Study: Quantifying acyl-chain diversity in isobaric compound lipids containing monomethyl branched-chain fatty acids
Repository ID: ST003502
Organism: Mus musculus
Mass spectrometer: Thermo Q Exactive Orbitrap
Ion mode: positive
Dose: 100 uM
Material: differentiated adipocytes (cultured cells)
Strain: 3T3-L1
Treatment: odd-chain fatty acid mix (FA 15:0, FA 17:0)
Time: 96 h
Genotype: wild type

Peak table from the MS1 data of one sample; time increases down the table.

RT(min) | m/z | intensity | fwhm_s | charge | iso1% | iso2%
24.82 | 794.6612 | 3.1e6 | 7 | - | - | -
24.82 | 777.6923 | 9.7e5 | 7 | - | - | -
24.83 | 1597.4257 | 1.2e6 | 8 | 1 | 100 | -
24.84 | 509.4560 | 1.4e6 | 10 | 1 | 37 | -
24.84 | 313.2731 | 6.7e5 | 11 | - | - | -
24.86 | 577.5179 | 1.5e6 | 8 | - | - | -
24.86 | 496.4438 | 1.0e6 | 6 | - | - | -
24.86 | 1572.4158 | 7.6e5 | 7 | - | - | -
24.87 | 816.6532 | 1.1e6 | 11 | 1 | 37 | -
24.89 | 1576.3682 | 1.9e6 | 8 | 1 | 96 | 76
24.89 | 537.4864 | 8.6e5 | 8 | 1 | 38 | -
24.89 | 1550.3506 | 8.4e5 | 4 | 1 | 80 | -
24.89 | 1605.3907 | 8.0e5 | 9 | - | - | -
24.89 | 371.1007 | 6.1e5 | 27 | - | - | -
24.90 | 877.7272 | 2.6e6 | 14 | 1 | 71 | 27
24.90 | 495.4401 | 2.5e6 | 8 | - | - | -
24.90 | 801.6837 | 2.3e6 | 10 | - | - | -
24.90 | 825.7742 | 1.6e6 | 5 | 1 | 24 | -
24.90 | 846.6694 | 1.4e6 | 6 | - | - | -
24.90 | 942.8490 | 1.2e6 | 15 | 1 | 62 | -
24.90 | 573.4884 | 8.7e5 | 6 | 1 | 40 | -
24.90 | 854.7171 | 6.0e5 | 8 | - | - | -
24.90 | 829.7284 | 4.9e5 | 6 | - | - | -
24.90 | 856.7982 | 4.3e5 | 5 | - | - | -
24.90 | 601.5197 | 3.4e5 | 6 | - | - | -
24.90 | 502.3730 | 2.8e5 | 9 | - | - | -
24.91 | 773.6645 | 2.2e6 | 8 | 1 | 50 | -
24.91 | 551.5034 | 2.0e6 | 5 | 1 | 44 | -
24.91 | 815.6532 | 1.8e6 | 11 | - | - | -
24.91 | 1681.4333 | 3.7e5 | 7 | - | - | -
24.91 | 812.7635 | 2.9e5 | 4 | - | - | -
24.91 | 507.4406 | 2.9e5 | 5 | - | - | -
24.93 | 846.8217 | 7.3e5 | 5 | - | - | -
24.93 | 956.8641 | 5.7e5 | 15 | - | - | -
24.93 | 876.7135 | 4.4e5 | 4 | - | - | -
24.93 | 493.4250 | 3.8e5 | 7 | - | - | -
24.94 | 819.7295 | 1.0e6 | 5 | - | - | -
24.94 | 766.6923 | 4.5e5 | 4 | - | - | -
24.94 | 793.7094 | 4.1e5 | 9 | - | - | -
24.96 | 534.4515 | 3.3e5 | 12 | - | - | -
